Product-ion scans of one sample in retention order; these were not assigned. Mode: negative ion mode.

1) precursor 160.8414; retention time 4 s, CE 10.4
       m/z         RA
  116.9295         21
  143.8664         27
  150.2162          9
  160.8405        100

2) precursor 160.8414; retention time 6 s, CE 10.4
       m/z         RA
  143.8229          4
  160.8428        100

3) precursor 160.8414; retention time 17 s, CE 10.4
       m/z         RA
  118.0229         15
  124.8916         16
  126.9577          3
  129.8737         10
  142.8948         11
  142.9114          4
  147.8916         18
  160.8413        100

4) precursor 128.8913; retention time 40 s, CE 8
       m/z         RA
  111.0334         82
  114.0021         92
  114.6201        100

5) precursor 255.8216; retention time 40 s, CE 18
       m/z         RA
  100.9514         40
  102.9490        100
  146.9233         30
  159.0045         31
  175.0340         67
  176.0391         47
  179.8291         43
  188.9584         75
  193.8918         30
  234.9605         52

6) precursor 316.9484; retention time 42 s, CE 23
       m/z         RA
  112.9853        100
  114.9782          2

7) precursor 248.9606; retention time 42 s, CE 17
       m/z         RA
  112.9846        100
  113.9909          8
  118.0065          3
  206.9133          4

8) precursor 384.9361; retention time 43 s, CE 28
       m/z         RA
  112.9846        100
  113.9873          5
  114.9874          2

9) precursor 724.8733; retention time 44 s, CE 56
       m/z         RA
  112.9854        100
  113.9877          3
  180.9717          6
  248.9597          2

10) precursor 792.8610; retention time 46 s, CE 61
       m/z         RA
  112.9854        100
  180.9707          7
  248.9617          6

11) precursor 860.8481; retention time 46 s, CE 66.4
       m/z         RA
  112.9846        100
  113.9879          2
  180.9726         14
  248.9584          8

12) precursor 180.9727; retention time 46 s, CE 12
       m/z         RA
  181.0595        100

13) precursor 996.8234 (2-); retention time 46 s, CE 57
       m/z         RA
  112.9850        100
  113.9897          4
  180.9721         29
  248.9598         48
  316.9474         26
  384.9345         11
  452.8846          4
  452.9211          7
  520.9019          5
  588.8976          4

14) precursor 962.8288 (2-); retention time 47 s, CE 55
       m/z         RA
  112.9850        100
  180.9502          6
  180.9724         24
  248.9580         40
  316.9482         27
  317.9501          4
  384.8933          5
  384.9369         18
  452.9237          6
  520.9100          4

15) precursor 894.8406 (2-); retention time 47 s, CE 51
       m/z         RA
  112.9848        100
  180.9695         23
  248.9599         49
  249.9626          3
  316.9465         28
  317.9501          3
  384.9370         11
  452.9208          3
  453.9311          2
  520.9089          2

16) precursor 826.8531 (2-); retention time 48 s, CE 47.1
       m/z         RA
  112.9850        100
  180.9722         20
  248.9597         46
  316.9468         24
  384.9351          6
  452.9215          2

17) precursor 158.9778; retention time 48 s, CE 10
       m/z         RA
  114.9831        100
  115.9713         16
  115.9886         40
  116.0861          4
  116.1349         12
  116.9764         67
  116.9845         53
  118.0229         26
  118.0428          5

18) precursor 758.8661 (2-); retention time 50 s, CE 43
       m/z         RA
  112.9853        100
  113.9879          4
  180.9717         23
  248.9592         39
  249.9631          2
  316.9456         13
  384.9341          3

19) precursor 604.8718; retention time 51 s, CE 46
       m/z         RA
  112.9849        100
  114.9894          3
  180.9751          4

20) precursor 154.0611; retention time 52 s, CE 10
       m/z         RA
  108.0562          5
  114.9897         28
  137.0331          8
  154.0636        100

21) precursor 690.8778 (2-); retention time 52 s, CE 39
       m/z         RA
  112.9850        100
  180.9718         20
  248.9601         28
  316.9463          9

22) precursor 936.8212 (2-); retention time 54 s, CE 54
       m/z         RA
  112.9852        100
  113.9842          3
  180.9453          5
  180.9718         20
  248.9600         43
  316.9464         24
  317.9533          4
  318.9512          2
  384.9287         10
  452.9235          6

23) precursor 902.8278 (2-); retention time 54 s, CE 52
       m/z         RA
  112.9847        100
  113.9832          4
  180.9721         21
  248.9598         35
  316.9453         26
  317.9499          3
  384.9336         13
  452.9230          8
  520.9047          2
  588.8965          2

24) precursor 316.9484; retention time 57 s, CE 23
       m/z         RA
  112.9853        100
  113.9896          4

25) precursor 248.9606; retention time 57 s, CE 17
       m/z         RA
  112.9852        100
  113.4117          3
  113.9870         17

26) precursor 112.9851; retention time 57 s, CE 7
       m/z         RA
  112.9771         48
  112.9862        100

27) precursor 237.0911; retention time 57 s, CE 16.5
       m/z         RA
  106.9679          3
  106.9802          5
  107.8960          1
  110.9702          1
  127.0598          1
  135.9988          1
  191.0418          1
  193.0648          2
  207.0711          2
  237.0917        100

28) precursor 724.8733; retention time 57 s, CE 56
       m/z         RA
  112.9852        100
  113.9902          3
  180.9707          6
  248.9592          5

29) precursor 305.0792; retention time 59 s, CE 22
       m/z         RA
  237.0920        100
  238.0942         20
  239.0855          4

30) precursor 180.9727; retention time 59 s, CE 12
       m/z         RA
  114.0584         98
  116.0692        100

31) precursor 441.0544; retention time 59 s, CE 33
       m/z         RA
  102.9540          2
  112.9849          4
  237.0916        100
  238.0941         12
  239.0894          5

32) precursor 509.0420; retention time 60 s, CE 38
       m/z         RA
  102.9549          5
  112.9846         12
  237.0909        100
  238.0917          7
  239.0872          5
  305.0805          2

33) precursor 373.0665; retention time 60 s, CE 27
       m/z         RA
  102.9548          3
  112.9846          2
  237.0916        100
  238.0933         17
  239.0877          3

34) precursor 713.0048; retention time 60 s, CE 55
       m/z         RA
  112.9852         46
  237.0909        100
  238.0952         14
  239.0911          4
  305.0790          6

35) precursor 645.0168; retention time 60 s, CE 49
       m/z         RA
  102.9557          3
  112.9844         30
  237.0914        100
  238.0940         10
  239.0883          7
  305.0793          4

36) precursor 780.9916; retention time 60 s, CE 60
       m/z         RA
  102.9566          4
  112.9855         47
  180.9736          2
  237.0910        100
  238.0925         10
  239.0888          7
  305.0788         10
  306.0818          2

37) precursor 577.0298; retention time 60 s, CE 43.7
       m/z         RA
  102.9557          3
  104.9549          2
  112.9854         23
  237.0914        100
  238.0935         12
  239.0873          4
  305.0798          4

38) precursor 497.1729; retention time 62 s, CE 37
       m/z         RA
  237.0917        100
  238.0932          9
  239.0872          5

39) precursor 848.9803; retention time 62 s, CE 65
       m/z         RA
  112.9850         39
  116.0719          4
  145.0586          2
  170.0368          4
  184.0568          3
  237.0907        100
  238.0942          5
  239.0857          2
  305.0773         14
  306.0809          3

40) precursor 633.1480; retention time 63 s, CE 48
       m/z         RA
  237.0912        100
  238.0948         12
  239.0876          5

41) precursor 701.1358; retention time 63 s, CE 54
       m/z         RA
  112.9849          2
  237.0914        100
  238.0942         10
  239.0879          4

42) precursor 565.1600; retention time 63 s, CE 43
       m/z         RA
  237.0913        100
  238.0934         11
  239.0857          4

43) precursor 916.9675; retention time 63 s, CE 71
       m/z         RA
  112.9647          9
  112.9837         34
  180.9711         10
  184.0599          8
  237.0914        100
  239.0850          6
  260.9883          8
  269.1160          5
  305.0509          8
  305.0783         19

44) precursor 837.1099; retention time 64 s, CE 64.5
       m/z         RA
  112.9860          8
  237.0915        100
  238.0925          9
  239.0891          6
  305.0760          4

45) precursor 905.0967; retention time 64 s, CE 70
       m/z         RA
  112.9848         13
  145.0617          2
  237.0908        100
  238.0649          3
  238.0925         10
  239.0862          3
  305.0592          4
  305.0784          4

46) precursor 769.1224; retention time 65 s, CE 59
       m/z         RA
  112.9834          3
  237.0907        100
  238.0910         10
  239.0629          2
  239.0890          6

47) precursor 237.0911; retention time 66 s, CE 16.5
       m/z         RA
  106.9645          1
  106.9779          4
  122.9256          1
  135.9990          1
  193.0298          1
  193.0642          3
  195.0591          1
  207.0645          1
  237.0922        100

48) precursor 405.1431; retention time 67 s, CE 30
       m/z         RA
  127.0520          4
  145.0595          6
  237.0912        100
  238.0935         11
  239.0859          3

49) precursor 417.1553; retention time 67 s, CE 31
       m/z         RA
  237.0918        100
  238.0944         11
  239.0909          4

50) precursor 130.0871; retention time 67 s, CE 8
       m/z         RA
  114.0291         45
  130.0837        100

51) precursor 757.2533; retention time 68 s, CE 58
       m/z         RA
  106.9797          2
  112.9844          3
  123.9782          2
  123.9978          3
  164.0723          2
  237.0906        100
  238.0952         13
  239.0619          3
  239.0898          4

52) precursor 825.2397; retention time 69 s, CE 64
       m/z         RA
  112.9883          5
  124.0051          9
  145.0424          4
  145.0636          5
  164.0722          5
  187.0714          4
  237.0911        100
  238.0936          8
  239.0895          4
  260.9999          5

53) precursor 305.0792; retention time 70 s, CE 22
       m/z         RA
  106.9725          3
  187.0723          3
  237.0912        100
  238.0931         11
  239.0887          4

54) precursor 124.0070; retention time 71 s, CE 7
       m/z         RA
  106.9810         15
  124.0070        100

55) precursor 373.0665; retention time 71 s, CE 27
       m/z         RA
  101.0256          3
  102.9564          5
  104.0359          3
  112.9852          4
  143.0816          3
  180.0867          3
  187.0703          6
  237.0915        100
  238.0910          7
  239.0834          3

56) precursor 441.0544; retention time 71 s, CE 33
       m/z         RA
  102.9556          7
  112.9854          6
  124.0080          6
  143.0830          3
  180.0873          4
  187.0551          4
  187.0727          8
  237.0909        100
  238.0939         15
  239.0886          7

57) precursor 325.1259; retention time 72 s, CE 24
       m/z         RA
  109.0412         16
  124.0053          9
  127.0505         29
  128.0358         22
  129.0406          5
  135.0178          5
  135.0314          5
  145.0613        100
  148.0453          8
  164.0693         14

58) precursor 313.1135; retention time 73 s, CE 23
       m/z         RA
  109.0411         21
  112.9854        100
  127.0497         25
  128.0352         11
  145.0414          9
  145.0609         48
  178.9293          9
  180.0643         16
  202.0456          9
  237.0909         12

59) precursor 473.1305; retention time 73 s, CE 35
       m/z         RA
  102.9565          5
  112.9792          6
  145.0580         16
  180.0655          4
  187.0711          5
  202.0184          4
  203.0836          5
  225.0618          5
  237.0914        100
  238.0927         10

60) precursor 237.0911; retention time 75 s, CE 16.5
       m/z         RA
  106.9802          8
  131.0764          1
  136.0078          1
  136.1297          1
  150.0114          2
  180.0704          2
  195.0636          1
  207.0799          2
  209.0826          1
  237.0919        100

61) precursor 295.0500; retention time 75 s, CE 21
       m/z         RA
  102.9569          4
  237.0913        100
  238.0931         11
  239.0846          4

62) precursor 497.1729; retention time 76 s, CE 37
       m/z         RA
  102.9561          2
  112.9864          3
  187.0742          3
  237.0911        100
  238.0912         14
  239.0824          3

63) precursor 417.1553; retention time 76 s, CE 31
       m/z         RA
  112.9860          3
  124.0061          3
  145.0465          4
  145.0613         12
  213.0493          3
  225.0631          3
  237.0911        100
  238.0894          6
  239.0896          4
  358.9922          3

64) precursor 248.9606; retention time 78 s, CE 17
       m/z         RA
  111.0062         18
  112.9849        100
  124.0039         23
  125.0660         16
  128.9824         15
  130.0488         14
  181.0690         14
  182.0371         13
  185.9809         11
  209.0021         11

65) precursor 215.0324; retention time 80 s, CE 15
       m/z         RA
  135.8944         29
  146.9903         32
  148.0362         37
  148.8954         28
  154.0961         32
  169.9295         31
  174.9781         32
  175.0195         25
  198.0910        100
  199.8030         26

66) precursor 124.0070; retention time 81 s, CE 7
       m/z         RA
  124.0005        100

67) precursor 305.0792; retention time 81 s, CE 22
       m/z         RA
  102.9555         21
  124.0130          6
  143.0811          5
  167.0136          5
  180.0901          5
  189.0042         15
  237.0913        100
  238.0826         12
  238.0955         18
  239.0879          8

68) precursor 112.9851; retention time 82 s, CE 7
       m/z         RA
  102.5706         75
  112.9857        100

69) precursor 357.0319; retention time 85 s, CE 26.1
       m/z         RA
  124.0146         31
  125.0159          2
  167.0207        100
  167.9910          2
  168.0227          7
  169.0247          2

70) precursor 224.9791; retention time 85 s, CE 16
       m/z         RA
  124.0143         46
  125.0149          4
  135.8982          2
  167.0199        100
  168.0243         10

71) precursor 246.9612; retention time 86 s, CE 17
       m/z         RA
  122.9844          7
  133.9953          8
  161.0056         28
  165.0081          5
  166.0127         50
  167.0166         10
  180.0603          6
  189.0012        100
  190.0060          7
  246.9617         11

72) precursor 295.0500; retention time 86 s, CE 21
       m/z         RA
  106.9666          5
  114.9862          5
  116.9625          5
  124.0151         15
  166.9890          8
  167.0204         27
  168.0227          4
  237.0895        100
  238.0948         20
  239.0890          6

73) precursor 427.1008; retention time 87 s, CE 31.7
       m/z         RA
  124.0151         12
  164.9246          2
  167.0201        100
  168.0192          4
  189.0029          9
  237.0938          3
  246.9603          3

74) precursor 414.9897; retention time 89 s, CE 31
       m/z         RA
  124.0143         12
  125.0153          2
  167.0201        100
  168.0013          3
  168.0235          9
  189.0034          2

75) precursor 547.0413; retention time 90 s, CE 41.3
       m/z         RA
  124.0145          9
  167.0205        100
  168.0228          8

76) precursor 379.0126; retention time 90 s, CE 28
       m/z         RA
  124.0151         17
  167.0197        100
  168.0226         14
  174.9582          3
  188.9874          4
  189.0034         12
  212.9377          4
  231.9738          3
  253.9695          3
  253.9949          4

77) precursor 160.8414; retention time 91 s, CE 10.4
       m/z         RA
  115.9772         63
  118.0130         31
  123.9896         41
  129.8661         35
  142.9905         32
  143.8625        100

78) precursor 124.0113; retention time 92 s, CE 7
       m/z         RA
  124.0075        100
  124.0412         37

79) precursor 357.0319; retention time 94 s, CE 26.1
       m/z         RA
  124.0143         12
  167.0211        100
  168.0203          4

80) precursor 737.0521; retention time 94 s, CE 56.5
       m/z         RA
  124.0138          8
  167.0204        100
  168.0203          6
  188.9992          7
  253.9886         22
  254.9931          3
  400.9952         20
  401.9946          2

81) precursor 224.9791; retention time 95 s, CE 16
       m/z         RA
  124.0158         39
  125.0116          5
  138.9066          2
  167.0204        100
  168.0219          6
  168.8831          3
  169.0057          2

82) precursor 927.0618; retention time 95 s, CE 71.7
       m/z         RA
  124.0123         11
  167.0199         97
  168.0204         10
  188.9939          7
  237.9974          4
  253.9905         66
  302.0003          4
  400.9028          4
  400.9951        100
  401.9981         14

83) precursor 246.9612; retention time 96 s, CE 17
       m/z         RA
  108.9911         10
  122.9974         16
  147.9713          9
  161.0073         53
  166.0103         60
  168.0138          9
  168.9577         11
  189.0011        100
  190.0064         12
  202.9705         11

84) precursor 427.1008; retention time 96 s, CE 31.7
       m/z         RA
  123.9891          3
  124.0147         18
  125.0000          3
  132.8633          2
  139.9303          2
  167.0208        100
  168.0219          9

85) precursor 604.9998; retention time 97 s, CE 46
       m/z         RA
  124.0138         12
  167.0205        100
  168.0189          6
  188.9788          3
  189.0025          6
  246.9610          3
  253.9631          5
  253.9914         14
  357.9897          4
  400.9962         14

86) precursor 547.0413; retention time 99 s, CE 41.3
       m/z         RA
  124.0160         11
  167.0205        100
  168.0217          9

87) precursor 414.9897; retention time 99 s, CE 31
       m/z         RA
  124.0146          8
  167.0203        100
  168.0230          9

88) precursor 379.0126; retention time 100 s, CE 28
       m/z         RA
  124.0132         34
  167.0053         33
  167.0219        100
  168.0251         18
  174.9463          9
  188.9757          6
  189.0031          9
  253.9912          8
  256.9198          5
  288.8461          5

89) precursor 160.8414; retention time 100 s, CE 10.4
       m/z         RA
  120.9302         33
  123.9926         24
  124.0144         12
  129.8619         12
  160.8415        100

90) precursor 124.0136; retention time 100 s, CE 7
       m/z         RA
  123.9787        100
  124.0160         65

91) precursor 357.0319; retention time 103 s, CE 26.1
       m/z         RA
  100.0418          5
  124.0131         26
  152.9212          3
  167.0202        100
  168.0059          4
  168.0241         22
  169.0054          3
  169.0240          4
  214.8925          3
  340.0084          3

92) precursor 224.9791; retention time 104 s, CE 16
       m/z         RA
  100.0399         21
  121.9971          3
  122.0212          4
  124.0153         34
  126.0078          2
  150.0012          3
  167.0209         91
  168.0269        100
  169.0285          8
  183.8775          3

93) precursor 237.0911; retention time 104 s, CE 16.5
       m/z         RA
  106.9829          2
  120.0078          4
  163.9734          1
  168.0244          1
  170.0334          1
  193.0649          2
  202.8340          1
  221.8386          1
  235.0747          5
  237.0910        100

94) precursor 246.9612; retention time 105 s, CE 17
       m/z         RA
  161.0108         21
  161.0350         17
  165.9950         19
  166.0134         51
  176.9964         16
  188.9980        100
  190.0028         43
  209.0025         17
  229.8584         16
  229.9226         23

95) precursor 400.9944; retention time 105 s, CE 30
       m/z         RA
  145.0298         24
  166.0034         74
  166.0167         86
  167.0022         55
  167.0215        100
  167.9944         25
  189.0031         31
  219.9695         39
  222.0767         25
  237.0878         28

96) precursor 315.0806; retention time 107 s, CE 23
       m/z         RA
  100.0372          7
  102.0550         56
  128.0359         42
  129.0373          5
  146.0452        100
  147.0439          7
  168.0274         37
  188.0104         15
  197.0375          5
  297.0013          4

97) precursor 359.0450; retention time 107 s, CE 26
       m/z         RA
  100.0396         14
  124.0371          5
  125.0389          3
  168.0272        100
  169.0118          5
  169.0350          6
  190.0013          3
  190.0133          3
  323.0315          3
  359.0444         11

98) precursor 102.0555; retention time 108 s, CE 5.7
       m/z         RA
  102.0557        100
  102.4120          2

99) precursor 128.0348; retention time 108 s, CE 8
       m/z         RA
  128.0312        100

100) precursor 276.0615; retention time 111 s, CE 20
       m/z         RA
  118.9227          8
  138.0171          6
  145.9578          5
  146.0809        100
  147.0871          9
  148.9681          7
  175.9771          5
  218.1009         81
  219.1084         19
  219.9707         32

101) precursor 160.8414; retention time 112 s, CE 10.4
       m/z         RA
  102.9413         31
  103.0351         24
  118.0335         20
  120.9225         17
  135.0038         23
  140.9988         11
  143.8662         12
  145.8651         12
  147.8936         11
  160.8403        100

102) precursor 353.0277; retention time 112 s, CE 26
       m/z         RA
  111.9555         39
  132.9761         41
  146.0636         43
  166.0173         72
  168.0249        100
  201.9782         36
  205.9728         38
  218.0934         41
  237.0842         79
  353.0299         42

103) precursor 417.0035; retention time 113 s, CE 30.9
       m/z         RA
  167.9998         37
  168.0255        100
  171.0356         22
  178.9618         15
  212.9326         16
  225.0143         16
  225.9697         15
  342.0221         17
  359.0475         43
  360.0402         15

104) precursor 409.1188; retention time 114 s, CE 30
       m/z         RA
  114.9773         25
  146.0838         76
  151.0041         33
  167.0194         22
  168.0275        100
  174.9063         23
  218.0980         49
  237.0898         42
  240.0833         26
  242.0583         40

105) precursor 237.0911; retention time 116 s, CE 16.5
       m/z         RA
  103.0389          9
  106.9794          5
  138.0028          2
  147.9383          3
  169.0189          2
  192.9253          3
  192.9379          4
  203.8352          3
  220.9683          3
  237.0906        100

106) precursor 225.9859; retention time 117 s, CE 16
       m/z         RA
  100.0375         12
  103.0368         19
  125.8744         22
  126.8780         16
  139.8864        100
  141.8699         62
  167.0208         19
  168.0268         81
  168.8902         19
  183.8780         20

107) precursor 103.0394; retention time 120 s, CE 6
       m/z         RA
  103.0358        100

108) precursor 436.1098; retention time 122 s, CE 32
       m/z         RA
  127.0500         25
  128.0332         11
  139.0876         28
  145.0618         23
  157.0972         13
  201.0880          9
  216.0983         12
  258.0533          9
  258.1087        100
  259.1120         17

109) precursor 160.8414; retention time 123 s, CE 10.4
       m/z         RA
  100.9584         13
  103.0393         77
  113.9464         25
  116.9734         27
  116.9850          9
  117.9697          8
  118.9169         13
  118.9929         24
  143.8620         14
  160.8421        100

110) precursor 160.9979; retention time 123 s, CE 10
       m/z         RA
  103.0381        100
  104.0332         16
  118.0271         11
  120.9376         16
  143.8621          8
  144.8627          8
  161.0006          7

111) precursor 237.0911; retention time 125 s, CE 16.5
       m/z         RA
  103.0375          4
  106.9680          5
  106.9794          5
  144.8703          2
  147.9326          2
  163.9467          3
  172.8722          3
  201.8347          4
  209.0777          2
  237.0913        100

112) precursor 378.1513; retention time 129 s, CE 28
       m/z         RA
  127.0358         49
  127.0492        100
  128.0369         23
  128.0553         19
  139.0847         73
  145.0608         40
  157.0966         21
  196.0639         23
  216.0887         17
  258.1100         40

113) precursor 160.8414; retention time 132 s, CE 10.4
       m/z         RA
  103.0321         15
  114.9675         13
  118.0335         33
  125.8704         15
  127.8696         16
  141.9326          6
  142.8704         19
  143.8624         14
  160.8431        100

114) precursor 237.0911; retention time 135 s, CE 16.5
       m/z         RA
  106.9762          2
  124.0058          4
  130.8931          2
  148.9089          3
  183.8672          3
  201.8314          5
  219.8428          3
  221.8334          2
  235.0416          2
  237.0905        100

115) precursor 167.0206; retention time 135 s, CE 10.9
       m/z         RA
  100.0410         34
  122.9354         19
  123.9902         23
  124.0156        100
  124.9547         19
  125.8469         12
  132.8468         12
  132.8659         20
  134.8655         32
  167.0178         44

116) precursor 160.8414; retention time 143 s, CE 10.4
       m/z         RA
  104.0359         88
  119.0121         33
  125.8732         40
  142.9280         10
  143.8397         39
  160.8419        100

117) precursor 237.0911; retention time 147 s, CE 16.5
       m/z         RA
  106.9828         16
  107.9829          3
  136.0034          4
  149.9177          7
  156.9126          5
  201.8311          6
  201.8767          6
  207.0786          4
  235.0789          5
  237.0913        100

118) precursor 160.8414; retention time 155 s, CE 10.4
       m/z         RA
  116.9578         19
  118.0300         13
  118.9896          5
  120.9346          5
  129.8618         16
  142.9322         26
  143.8592          3
  160.8415        100

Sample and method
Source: Homo sapiens
Mass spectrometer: Agilent 6550 QTOF
Method: HILIC negative mode
Clinical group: unexplained infertility
Material: follicular fluid
Sample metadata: sample source: Follicular fluid; fertility status: UI
Dataset: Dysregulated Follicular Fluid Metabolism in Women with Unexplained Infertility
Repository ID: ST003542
